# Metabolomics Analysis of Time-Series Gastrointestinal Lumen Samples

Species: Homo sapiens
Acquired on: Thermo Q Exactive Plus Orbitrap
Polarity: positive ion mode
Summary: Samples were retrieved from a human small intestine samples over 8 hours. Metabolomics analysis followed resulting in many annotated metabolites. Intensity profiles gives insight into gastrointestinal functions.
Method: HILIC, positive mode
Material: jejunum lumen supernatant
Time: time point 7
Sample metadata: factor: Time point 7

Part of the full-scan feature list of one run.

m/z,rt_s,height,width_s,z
214.0364,481,3.0e5,4,-
219.1345,481,1.3e6,2,-
333.0803,481,2.9e5,4,-
432.2462,481,2.2e5,3,-
320.1826,482,3.3e5,3,-
182.1657,482,1.9e6,18,1
102.1280,482,1.7e6,8,-
213.1242,482,1.5e6,7,1
83.0606,482,7.0e5,32,-
247.1296,482,5.4e5,2,-
98.0967,482,5.2e5,35,-
122.0815,482,3.1e5,4,-
245.0777,482,2.8e5,2,-
290.1719,482,2.0e5,2,-
118.0654,483,2.3e6,6,-
210.1972,483,1.7e6,21,1
261.1453,483,1.3e6,3,1
209.0902,483,3.8e5,2,-
283.1273,483,2.2e5,2,-
117.1106,483,2.1e5,8,-
197.0902,483,2.0e5,4,-
122.0967,483,7.7e5,12,-
294.1458,483,4.1e5,3,1
185.1654,483,4.0e5,23,-
141.1390,484,1.8e6,37,1
114.0917,484,1.4e6,16,1
214.0304,484,4.5e5,5,-
318.1671,484,3.1e5,3,-
212.2127,484,2.6e5,16,-
97.0763,484,2.2e5,9,-
72.0810,484,1.9e6,10,-
184.1814,484,1.9e6,28,-
114.1110,484,4.6e5,37,-
316.1013,485,2.2e5,4,-
431.3853,485,2.2e5,11,-
628.3681,485,2.0e5,3,-
175.1082,485,1.1e6,4,1
74.0854,485,3.7e5,4,-
218.9881,485,3.7e5,2,-
294.1192,485,2.6e5,2,-
650.3501,485,2.2e5,2,1
115.1233,486,2.0e6,5,-
256.0824,486,1.1e6,3,1
83.0606,486,7.0e5,8,-
75.0936,486,2.6e5,50,-
124.0397,486,2.5e5,3,-
159.1496,486,2.3e5,13,-
310.1405,486,3.5e5,3,-
332.1823,486,2.4e5,3,-
141.0007,487,2.4e6,41,1
327.0920,487,2.3e6,3,1
305.1101,487,8.0e5,3,-
640.4407,487,6.5e5,3,1
484.2890,487,3.3e5,2,-
369.1754,487,2.3e5,3,-
260.1612,487,2.0e6,2,1
117.1389,487,8.9e5,16,-
282.1432,487,7.1e5,2,-
143.1547,487,6.1e5,78,-
318.1668,487,5.3e5,4,-
247.1296,487,4.8e5,3,-
388.1823,487,4.1e5,4,-
132.0658,487,2.7e5,6,-
347.1933,487,2.3e5,3,-
358.1715,487,2.2e5,4,-
118.0654,488,2.2e6,5,-
261.1452,488,1.3e6,3,1
145.1703,488,1.2e6,5,-
219.1344,488,8.0e5,5,1
276.1562,488,5.3e5,3,-
581.2072,488,4.6e5,3,1
303.1672,488,3.0e5,3,-
283.1282,488,2.9e5,3,-
258.1095,488,2.1e5,2,-
298.1381,488,2.0e5,3,-
325.1491,488,2.9e5,3,-
367.1223,488,1.9e5,4,-
290.1719,489,4.2e5,3,-
342.1646,489,2.9e5,2,-
320.1825,489,9.7e5,3,1
464.2490,489,3.3e5,3,1
387.2248,490,6.2e5,4,1
239.1034,490,2.5e5,3,-
102.1280,491,1.7e6,6,-
115.1233,491,1.6e6,7,-
280.1300,491,3.5e5,3,-
317.1829,491,2.1e5,4,-
94.0797,491,7.9e5,2,-
270.1818,491,5.4e5,4,1
214.1504,491,4.4e5,2,-
431.2144,491,2.0e5,5,-
266.1660,492,2.1e6,2,1
244.1412,492,2.0e6,3,1
269.1847,492,1.6e6,2,-
157.0780,492,1.5e6,3,-
263.1471,492,6.8e5,2,-
139.0673,492,4.4e5,3,-
136.0485,492,3.3e5,3,-
246.1456,492,1.9e6,3,1
154.0591,492,1.0e6,3,-
217.1300,492,5.4e5,3,-
136.0931,492,4.8e5,3,-
303.1461,492,4.1e5,6,-
133.0742,492,3.8e5,3,-
348.1776,492,2.9e5,5,-
137.0380,492,2.4e5,6,-
134.0897,492,2.3e5,2,-
366.2147,492,2.2e5,4,-
499.1952,492,2.0e5,2,-
268.1276,493,1.3e6,3,1
409.2067,493,3.4e5,6,-
260.1613,493,1.0e6,3,1
342.1568,493,9.9e5,3,1
282.1432,493,7.0e5,3,-
333.1167,493,3.1e5,2,-
511.2501,493,2.3e5,2,-
323.0958,493,2.1e5,3,-
227.1009,494,2.3e6,2,1
205.0689,494,1.6e6,3,1
187.1082,494,8.3e5,5,1
366.1098,494,6.6e5,4,1
383.1910,494,6.1e5,2,1
361.2092,494,5.3e5,3,-
270.1458,494,5.2e5,4,-
359.2661,494,4.4e5,2,-
419.1171,494,4.3e5,5,-
305.0853,494,3.8e5,4,-
319.0645,494,3.2e5,5,-
138.0443,494,3.1e5,5,-
146.0816,494,3.0e5,4,-
339.1647,494,2.5e5,3,-
314.1719,494,2.4e5,4,-
298.1382,494,2.3e5,4,-
134.0815,494,1.9e6,2,1
247.0933,494,6.2e5,3,-
293.0852,494,5.6e5,4,-
245.0752,494,5.5e5,2,-
209.0903,494,3.0e5,4,-
276.1563,494,2.4e5,3,-
449.1277,494,2.3e5,15,-
254.1119,495,2.4e6,2,1
116.1073,495,1.8e6,7,-
232.1299,495,1.5e6,3,1
266.1606,495,9.6e5,3,1
391.2384,495,3.4e5,3,-
176.0921,495,3.3e5,3,-
377.1065,495,2.0e5,3,-
102.1280,496,1.7e6,11,-
553.2607,496,5.9e5,3,1
214.1441,496,4.0e5,6,-
531.2788,496,3.5e5,3,-
214.1472,496,5.8e5,23,-
488.2127,497,2.2e5,3,-
321.0801,497,1.5e6,3,1
247.1296,497,1.3e6,3,1
397.1704,497,9.0e5,2,1
122.0967,497,7.4e5,13,-
307.1007,497,5.4e5,4,1
214.1506,497,4.1e5,3,-
316.1247,497,3.8e5,3,-
281.0875,497,3.7e5,2,-
344.1559,497,3.4e5,3,-
229.1188,497,2.9e5,3,-
375.1884,497,1.4e6,2,1
281.1140,497,5.0e5,3,-
244.0935,497,4.0e5,3,-
150.0765,497,3.4e5,4,-
396.1867,497,2.3e5,2,-
115.1233,498,1.3e6,7,-
320.1827,498,4.6e5,3,-
74.0942,498,3.3e5,11,-
75.1000,498,1.7e6,2,-
118.0865,499,2.0e6,5,-
317.1830,499,2.6e5,3,-
118.0654,500,2.4e6,10,-
75.0999,500,1.6e6,1,-
129.0661,500,7.9e5,1,-
101.0793,500,5.1e5,175,-
279.1018,500,2.5e5,4,-
330.1404,500,2.2e5,7,-
260.1519,500,2.4e5,29,-
276.1564,500,2.0e5,2,-
77.0388,501,1.7e6,58,-
83.0606,501,8.2e5,11,-
118.0616,501,3.9e5,3,-
306.1669,501,3.2e5,3,-
358.1717,501,2.8e5,9,-
129.0662,501,2.1e6,3,1
122.0967,501,7.6e5,16,-
214.0359,501,4.0e5,4,-
419.1544,501,2.4e5,4,-
246.1456,502,6.9e5,3,1
268.1275,502,2.3e5,3,-
217.1188,502,2.2e6,3,1
266.1607,502,1.2e6,3,1
125.0972,502,7.1e5,1,-
206.1029,502,6.4e5,3,-
115.1233,503,1.2e6,11,-
114.0917,503,9.2e5,4,-
319.0646,503,2.4e5,3,-
